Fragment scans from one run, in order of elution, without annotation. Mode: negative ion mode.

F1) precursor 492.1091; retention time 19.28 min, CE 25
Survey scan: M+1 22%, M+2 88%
MZ  norm. int.
220.853  25
245.106  7
245.174  7
375.067  7
381.106  12
383.102  15
445.395  7
454.135  9
456.134  100
492.109  38

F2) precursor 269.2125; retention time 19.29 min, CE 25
MZ  norm. int.
92.927  42
94.924  35
107.049  13
123.832  7
152.883  16
225.223  11
269.213  100

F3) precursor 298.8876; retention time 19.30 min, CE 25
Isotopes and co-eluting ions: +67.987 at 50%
MZ  norm. int.
94.924  100
102.955  26
104.952  27
206.228  7
262.895  12

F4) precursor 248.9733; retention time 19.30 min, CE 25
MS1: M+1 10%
MZ  norm. int.
112.984  2
248.973  100

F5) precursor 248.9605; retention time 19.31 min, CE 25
MZ  norm. int.
112.984  100

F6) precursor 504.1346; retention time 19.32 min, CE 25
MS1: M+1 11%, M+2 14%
MZ  norm. int.
80.882  14
82.045  15
141.921  13
183.082  15
204.840  16
222.850  35
231.933  25
385.107  15
458.128  100
460.272  15

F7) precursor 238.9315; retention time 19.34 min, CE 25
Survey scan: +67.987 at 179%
MZ  norm. int.
102.955  100
112.984  8
195.139  8

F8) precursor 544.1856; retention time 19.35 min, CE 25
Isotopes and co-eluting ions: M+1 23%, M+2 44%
MZ  norm. int.
315.999  45
446.718  41
465.021  44
485.025  46
498.183  100

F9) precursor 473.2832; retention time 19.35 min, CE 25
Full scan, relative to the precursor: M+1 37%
MZ  norm. int.
76.934  8
210.841  15
215.204  7
322.669  8
473.281  100

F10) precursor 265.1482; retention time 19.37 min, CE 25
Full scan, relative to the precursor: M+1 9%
MZ  norm. int.
96.958  6
110.078  3
132.032  3
219.845  4
220.819  4
265.148  100

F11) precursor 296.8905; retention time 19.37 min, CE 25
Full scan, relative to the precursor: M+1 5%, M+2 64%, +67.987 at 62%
MZ  norm. int.
81.017  5
83.026  5
92.927  100
102.955  57
128.015  6
160.915  6

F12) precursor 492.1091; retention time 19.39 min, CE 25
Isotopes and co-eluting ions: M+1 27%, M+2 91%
MZ  norm. int.
97.928  6
220.833  5
220.853  24
383.102  16
386.783  5
456.133  100
492.108  34

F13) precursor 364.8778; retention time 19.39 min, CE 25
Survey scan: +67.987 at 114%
MZ  norm. int.
92.927  100
102.955  71
127.921  14
176.159  15
228.903  32

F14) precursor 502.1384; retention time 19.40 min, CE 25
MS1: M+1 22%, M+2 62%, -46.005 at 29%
MZ  norm. int.
81.093  21
220.854  54
300.774  25
456.133  100
485.145  22
497.265  23

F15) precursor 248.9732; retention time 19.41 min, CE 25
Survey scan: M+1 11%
MZ  norm. int.
112.984  2
248.973  100

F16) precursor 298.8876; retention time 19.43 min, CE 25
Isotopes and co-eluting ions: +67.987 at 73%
MZ  norm. int.
94.924  100
102.955  26
104.953  34
148.821  7
167.805  7
262.894  8

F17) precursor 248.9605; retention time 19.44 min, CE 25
MZ  norm. int.
112.984  100

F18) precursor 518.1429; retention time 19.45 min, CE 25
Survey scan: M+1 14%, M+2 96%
MZ  norm. int.
119.946  52
125.872  34
409.138  100
435.259  22
458.130  25
482.165  28

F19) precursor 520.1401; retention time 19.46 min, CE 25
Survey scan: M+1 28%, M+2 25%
MZ  norm. int.
97.053  33
239.733  43
314.233  32
411.134  100
484.163  45

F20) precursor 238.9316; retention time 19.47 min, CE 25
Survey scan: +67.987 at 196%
MZ  norm. int.
102.956  100
112.984  12
195.102  3
195.139  8

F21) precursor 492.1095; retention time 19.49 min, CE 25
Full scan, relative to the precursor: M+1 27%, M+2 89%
MZ  norm. int.
220.853  26
227.779  7
239.826  5
241.992  6
381.105  11
383.104  16
456.132  100
492.110  45

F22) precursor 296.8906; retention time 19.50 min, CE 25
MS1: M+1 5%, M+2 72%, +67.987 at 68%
MZ  norm. int.
92.927  100
102.955  45
107.848  4

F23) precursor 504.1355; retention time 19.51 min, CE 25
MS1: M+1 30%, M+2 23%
MZ  norm. int.
97.480  42
196.646  17
458.131  100

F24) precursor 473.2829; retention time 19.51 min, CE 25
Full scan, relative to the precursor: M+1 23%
MZ  norm. int.
151.810  7
187.873  7
195.840  8
268.804  9
341.098  7
350.016  8
404.783  8
417.259  7
473.282  100

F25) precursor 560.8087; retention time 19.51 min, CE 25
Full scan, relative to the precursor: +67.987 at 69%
MZ  norm. int.
94.923  84
220.869  100
280.042  63
308.328  59

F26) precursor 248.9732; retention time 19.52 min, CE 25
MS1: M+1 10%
MZ  norm. int.
112.984  2
248.973  100

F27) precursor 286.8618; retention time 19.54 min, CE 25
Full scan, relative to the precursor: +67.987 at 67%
MZ  norm. int.
82.879  6
92.927  100
102.955  15
125.096  6
150.886  8
274.012  8

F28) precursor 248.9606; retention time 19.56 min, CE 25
MZ  norm. int.
112.984  100

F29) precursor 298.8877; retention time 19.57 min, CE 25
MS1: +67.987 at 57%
MZ  norm. int.
94.924  100
102.955  30
104.952  16
139.144  7
146.960  7
192.042  7

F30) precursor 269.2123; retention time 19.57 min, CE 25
MZ  norm. int.
92.927  36
94.923  25
107.048  16
149.096  9
150.885  9
152.882  10
177.000  7
269.212  100

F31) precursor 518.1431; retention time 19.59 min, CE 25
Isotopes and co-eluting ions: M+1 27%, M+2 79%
MZ  norm. int.
119.946  78
125.872  33
142.930  27
244.298  26
409.136  100
458.130  33
482.165  78

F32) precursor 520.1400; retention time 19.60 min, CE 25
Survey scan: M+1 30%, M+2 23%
MZ  norm. int.
121.943  49
149.893  42
409.137  78
411.130  100
415.045  45

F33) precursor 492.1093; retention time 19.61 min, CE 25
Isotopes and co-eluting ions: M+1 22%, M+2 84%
MZ  norm. int.
86.999  6
148.165  6
220.852  18
246.883  6
383.103  7
456.132  100
492.109  36

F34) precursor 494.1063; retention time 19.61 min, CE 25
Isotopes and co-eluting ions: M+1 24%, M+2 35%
MZ  norm. int.
220.853  12
221.903  11
222.850  26
431.963  10
448.008  11
456.131  52
458.129  100
494.106  68

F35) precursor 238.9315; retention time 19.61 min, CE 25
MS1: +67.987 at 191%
MZ  norm. int.
102.956  100
150.154  3
181.053  4
195.138  18

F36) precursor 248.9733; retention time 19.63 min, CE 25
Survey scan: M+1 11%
MZ  norm. int.
112.984  3
248.973  100

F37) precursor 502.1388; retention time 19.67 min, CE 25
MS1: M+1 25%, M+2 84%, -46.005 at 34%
MZ  norm. int.
161.809  12
220.854  32
258.184  8
400.194  9
456.132  100

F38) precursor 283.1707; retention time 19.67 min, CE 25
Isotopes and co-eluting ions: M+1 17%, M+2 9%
MZ  norm. int.
107.048  42
120.850  13
163.112  21
220.936  13
283.167  100

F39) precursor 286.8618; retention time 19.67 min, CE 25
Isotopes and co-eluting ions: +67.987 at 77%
MZ  norm. int.
92.927  100
102.955  10
109.946  5
150.886  6

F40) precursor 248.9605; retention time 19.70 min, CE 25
MZ  norm. int.
112.984  100

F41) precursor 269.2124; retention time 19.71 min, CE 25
MZ  norm. int.
92.927  40
94.923  24
107.049  20
149.096  15
152.883  17
269.213  100

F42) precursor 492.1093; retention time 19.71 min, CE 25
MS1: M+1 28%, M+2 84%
MZ  norm. int.
116.156  6
127.868  6
220.853  20
323.261  5
357.738  5
381.106  5
383.103  15
427.920  5
456.133  100
492.111  38

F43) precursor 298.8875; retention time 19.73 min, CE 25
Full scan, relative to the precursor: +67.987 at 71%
MZ  norm. int.
94.924  100
102.955  33
104.952  38
233.860  7
262.895  10

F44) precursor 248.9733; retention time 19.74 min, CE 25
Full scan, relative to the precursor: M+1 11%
MZ  norm. int.
112.984  2
248.973  100

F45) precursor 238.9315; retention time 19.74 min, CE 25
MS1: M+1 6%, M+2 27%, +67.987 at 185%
MZ  norm. int.
102.956  100
112.984  6
117.892  4
119.134  3
121.018  4
171.027  5
195.138  8

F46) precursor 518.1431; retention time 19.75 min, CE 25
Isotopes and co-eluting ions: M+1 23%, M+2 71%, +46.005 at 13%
MZ  norm. int.
92.865  19
119.946  45
125.872  23
165.929  20
409.137  100
458.131  36
482.167  69
506.793  21

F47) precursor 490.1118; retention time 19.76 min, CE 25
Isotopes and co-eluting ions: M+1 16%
MZ  norm. int.
114.154  25
147.023  25
196.165  23
204.975  26
381.106  99
454.136  100

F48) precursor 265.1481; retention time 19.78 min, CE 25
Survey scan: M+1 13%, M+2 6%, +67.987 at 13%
MZ  norm. int.
93.565  3
93.781  3
96.958  11
97.479  9
105.624  3
144.259  3
265.148  100

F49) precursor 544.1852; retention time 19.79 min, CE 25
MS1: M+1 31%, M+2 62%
MZ  norm. int.
95.109  18
131.851  15
467.513  19
498.179  100

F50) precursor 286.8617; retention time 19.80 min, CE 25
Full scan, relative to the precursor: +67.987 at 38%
MZ  norm. int.
92.927  100
102.955  14
150.886  12
167.840  5

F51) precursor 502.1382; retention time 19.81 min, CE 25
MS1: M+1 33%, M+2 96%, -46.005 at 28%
MZ  norm. int.
112.140  15
186.897  17
220.853  52
245.127  15
248.249  15
253.909  16
456.133  100
460.732  17

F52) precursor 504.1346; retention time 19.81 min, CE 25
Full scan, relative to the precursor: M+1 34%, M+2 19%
MZ  norm. int.
187.941  14
191.875  11
222.848  29
231.930  28
296.107  12
323.178  12
458.129  100

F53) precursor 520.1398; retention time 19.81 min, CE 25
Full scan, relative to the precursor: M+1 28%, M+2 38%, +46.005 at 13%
MZ  norm. int.
119.946  100
215.258  70
241.731  73
250.851  80
347.179  77
411.136  81

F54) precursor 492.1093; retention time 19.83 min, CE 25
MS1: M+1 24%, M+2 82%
MZ  norm. int.
220.853  31
292.269  7
383.104  15
454.136  7
456.133  100
492.109  35

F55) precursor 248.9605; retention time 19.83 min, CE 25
MZ  norm. int.
112.984  100

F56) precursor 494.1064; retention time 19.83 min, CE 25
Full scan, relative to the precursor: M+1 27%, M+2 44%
MZ  norm. int.
153.888  12
220.852  22
222.849  21
452.762  14
456.133  52
458.129  100
494.104  59

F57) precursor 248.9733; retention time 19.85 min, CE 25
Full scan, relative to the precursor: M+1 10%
MZ  norm. int.
112.984  2
248.973  100

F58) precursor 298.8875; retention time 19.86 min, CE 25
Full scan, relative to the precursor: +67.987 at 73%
MZ  norm. int.
94.924  100
102.955  24
104.953  16
262.893  8
289.185  6

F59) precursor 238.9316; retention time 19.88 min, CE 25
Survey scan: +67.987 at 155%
MZ  norm. int.
97.023  3
102.955  100
112.985  7
195.138  7

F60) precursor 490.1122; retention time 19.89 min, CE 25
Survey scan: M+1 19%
MZ  norm. int.
101.950  43
159.911  46
381.107  100
423.659  40
454.134  60
490.119  38

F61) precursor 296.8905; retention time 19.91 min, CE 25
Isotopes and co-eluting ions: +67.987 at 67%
MZ  norm. int.
81.888  4
92.927  100
102.955  60
131.938  4
160.915  5
170.982  4

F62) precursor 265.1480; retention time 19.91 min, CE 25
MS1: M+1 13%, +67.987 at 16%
MZ  norm. int.
96.958  8
252.234  3
265.148  100

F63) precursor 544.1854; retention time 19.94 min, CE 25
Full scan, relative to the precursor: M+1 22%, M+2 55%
MZ  norm. int.
94.026  16
130.163  15
175.813  16
209.049  17
262.900  19
324.838  17
493.587  18
498.180  100

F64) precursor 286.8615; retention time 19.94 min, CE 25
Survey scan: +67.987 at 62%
MZ  norm. int.
92.927  100
93.100  5
102.955  9
146.885  6
150.885  8
154.908  5
203.240  6
218.874  6
285.147  5

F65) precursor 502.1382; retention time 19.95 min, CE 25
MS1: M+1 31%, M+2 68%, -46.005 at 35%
MZ  norm. int.
89.731  9
97.479  28
154.265  8
164.003  8
220.853  31
456.133  100

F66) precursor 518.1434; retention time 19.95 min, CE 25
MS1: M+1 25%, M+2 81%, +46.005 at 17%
MZ  norm. int.
119.946  100
193.859  33
332.863  33
408.682  50
409.137  96
482.165  56

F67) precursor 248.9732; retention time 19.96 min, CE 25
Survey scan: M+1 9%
MZ  norm. int.
112.984  2
248.973  100

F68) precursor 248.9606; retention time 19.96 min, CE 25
MZ  norm. int.
112.984  100

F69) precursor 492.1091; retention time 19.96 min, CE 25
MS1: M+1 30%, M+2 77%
MZ  norm. int.
77.995  5
132.010  5
220.853  22
269.050  6
315.814  6
381.108  9
383.102  14
454.137  7
456.133  100
492.108  32

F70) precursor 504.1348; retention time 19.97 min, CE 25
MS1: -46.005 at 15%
MZ  norm. int.
92.966  9
112.985  10
137.825  10
222.849  18
231.931  17
277.236  9
458.129  100

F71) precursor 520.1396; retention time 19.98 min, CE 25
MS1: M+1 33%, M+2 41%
MZ  norm. int.
150.920  38
307.960  39
411.134  100
484.163  52

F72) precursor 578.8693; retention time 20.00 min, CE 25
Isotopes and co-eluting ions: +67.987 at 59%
MZ  norm. int.
99.095  21
101.110  20
102.955  100
128.845  20
170.944  21
238.931  87
270.993  24
317.325  21
321.029  20

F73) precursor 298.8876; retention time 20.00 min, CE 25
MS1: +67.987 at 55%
MZ  norm. int.
94.924  100
102.955  25
104.952  24
124.041  7
252.996  8
296.912  7

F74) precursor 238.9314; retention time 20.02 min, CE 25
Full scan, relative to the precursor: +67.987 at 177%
MZ  norm. int.
102.955  100
112.984  9
136.061  3
195.139  10
223.016  3

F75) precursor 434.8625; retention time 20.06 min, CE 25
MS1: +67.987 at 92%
MZ  norm. int.
94.924  100
104.952  27
204.855  21
230.899  32
271.149  23
317.384  23
373.693  20
376.233  19

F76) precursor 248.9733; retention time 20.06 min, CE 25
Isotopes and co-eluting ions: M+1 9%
MZ  norm. int.
112.984  1
248.973  100

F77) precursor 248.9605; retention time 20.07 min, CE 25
MZ  norm. int.
112.984  100

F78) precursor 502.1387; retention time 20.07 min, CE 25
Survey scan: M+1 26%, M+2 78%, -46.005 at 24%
MZ  norm. int.
90.404  15
97.477  40
119.216  15
121.439  16
155.632  19
220.853  47
295.471  20
456.131  100

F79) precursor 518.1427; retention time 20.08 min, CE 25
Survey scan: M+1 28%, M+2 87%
MZ  norm. int.
103.041  32
119.946  64
205.951  32
264.028  29
296.889  29
409.137  100
442.979  30
482.166  43

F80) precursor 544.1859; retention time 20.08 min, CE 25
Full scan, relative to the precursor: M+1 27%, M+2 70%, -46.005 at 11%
MZ  norm. int.
94.443  15
97.478  29
97.986  14
136.541  16
138.284  16
159.138  16
179.642  16
276.578  17
498.181  100

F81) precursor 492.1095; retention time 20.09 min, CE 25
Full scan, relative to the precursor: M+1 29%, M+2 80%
MZ  norm. int.
86.059  6
220.853  22
296.275  7
383.104  8
456.133  100
492.105  39

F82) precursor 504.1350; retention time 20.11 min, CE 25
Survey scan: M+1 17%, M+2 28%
MZ  norm. int.
187.944  19
192.858  15
222.850  25
231.933  18
299.921  17
401.016  16
458.127  100

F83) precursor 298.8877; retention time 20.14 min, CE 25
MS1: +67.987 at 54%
MZ  norm. int.
94.924  100
94.983  7
102.955  28
104.952  27
112.868  7
118.846  8
143.952  8
262.893  10

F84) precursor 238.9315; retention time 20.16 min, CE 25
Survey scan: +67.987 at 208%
MZ  norm. int.
102.956  100
112.984  10
195.138  7

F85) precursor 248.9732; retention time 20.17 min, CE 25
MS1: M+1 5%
MZ  norm. int.
112.984  1
248.973  100

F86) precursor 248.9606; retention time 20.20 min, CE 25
MZ  norm. int.
112.984  100

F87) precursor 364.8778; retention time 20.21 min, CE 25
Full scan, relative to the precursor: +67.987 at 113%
MZ  norm. int.
92.927  100
102.955  64
116.850  10
226.749  11
228.902  13
264.220  11
275.346  11
312.965  11

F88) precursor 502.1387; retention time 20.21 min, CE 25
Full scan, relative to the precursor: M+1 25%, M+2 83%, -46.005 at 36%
MZ  norm. int.
114.070  10
121.041  11
169.893  11
175.953  11
220.852  14
406.705  14
456.132  100
479.917  14

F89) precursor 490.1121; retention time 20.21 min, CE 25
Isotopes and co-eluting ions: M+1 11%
MZ  norm. int.
93.122  20
127.913  21
188.067  22
329.672  22
381.106  100
454.135  67

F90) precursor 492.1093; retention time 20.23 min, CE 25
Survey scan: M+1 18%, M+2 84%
MZ  norm. int.
220.853  25
237.997  7
315.032  7
383.104  19
456.132  100
492.108  34

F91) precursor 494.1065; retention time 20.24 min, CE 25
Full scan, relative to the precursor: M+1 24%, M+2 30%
MZ  norm. int.
194.828  10
222.851  23
300.706  10
390.739  11
456.133  49
458.130  100
494.105  75

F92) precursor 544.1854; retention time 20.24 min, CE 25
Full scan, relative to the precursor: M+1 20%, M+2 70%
MZ  norm. int.
75.053  23
145.833  21
244.891  22
495.101  25
498.177  100

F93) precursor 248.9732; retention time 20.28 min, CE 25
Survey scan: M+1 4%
MZ  norm. int.
112.985  1
248.973  100

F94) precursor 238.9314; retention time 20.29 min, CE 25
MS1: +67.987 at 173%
MZ  norm. int.
88.120  3
95.995  3
102.955  100
112.984  11
195.139  8
195.176  3
199.955  3

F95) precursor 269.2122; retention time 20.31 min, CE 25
MZ  norm. int.
92.926  29
94.923  22
107.049  13
128.075  7
149.096  11
152.822  7
171.154  8
195.182  7
210.844  7
269.213  100

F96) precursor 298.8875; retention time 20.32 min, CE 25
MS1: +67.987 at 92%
MZ  norm. int.
84.050  6
94.924  100
102.955  24
104.952  26
141.098  6
258.070  6
262.895  10
271.009  9

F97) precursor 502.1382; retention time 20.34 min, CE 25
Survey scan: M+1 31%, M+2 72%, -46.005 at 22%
MZ  norm. int.
109.038  16
220.852  17
443.168  14
456.132  100

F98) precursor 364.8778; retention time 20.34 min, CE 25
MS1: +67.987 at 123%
MZ  norm. int.
76.093  11
81.978  14
92.927  100
102.955  71
118.006  12
228.903  24

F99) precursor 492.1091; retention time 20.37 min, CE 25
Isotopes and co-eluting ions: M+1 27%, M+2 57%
MZ  norm. int.
168.955  8
220.852  19
383.100  15
456.132  100
492.111  34

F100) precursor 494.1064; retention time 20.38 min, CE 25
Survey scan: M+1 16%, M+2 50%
MZ  norm. int.
137.970  13
139.942  14
170.022  13
220.854  21
221.904  36
222.852  20
340.978  14
456.132  36
458.130  100
494.105  60

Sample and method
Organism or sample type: Homo sapiens
Instrument: Thermo Q Exactive Orbitrap
Sample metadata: blank injection
Material: renal cancer cells
Strain: RCC4
Genotype: control shRNA (shNC)
Extract: methanol-chloroform lipid extraction
Method: negative ion mode
Medium: DMEM with 10% fetal bovine serum
Project: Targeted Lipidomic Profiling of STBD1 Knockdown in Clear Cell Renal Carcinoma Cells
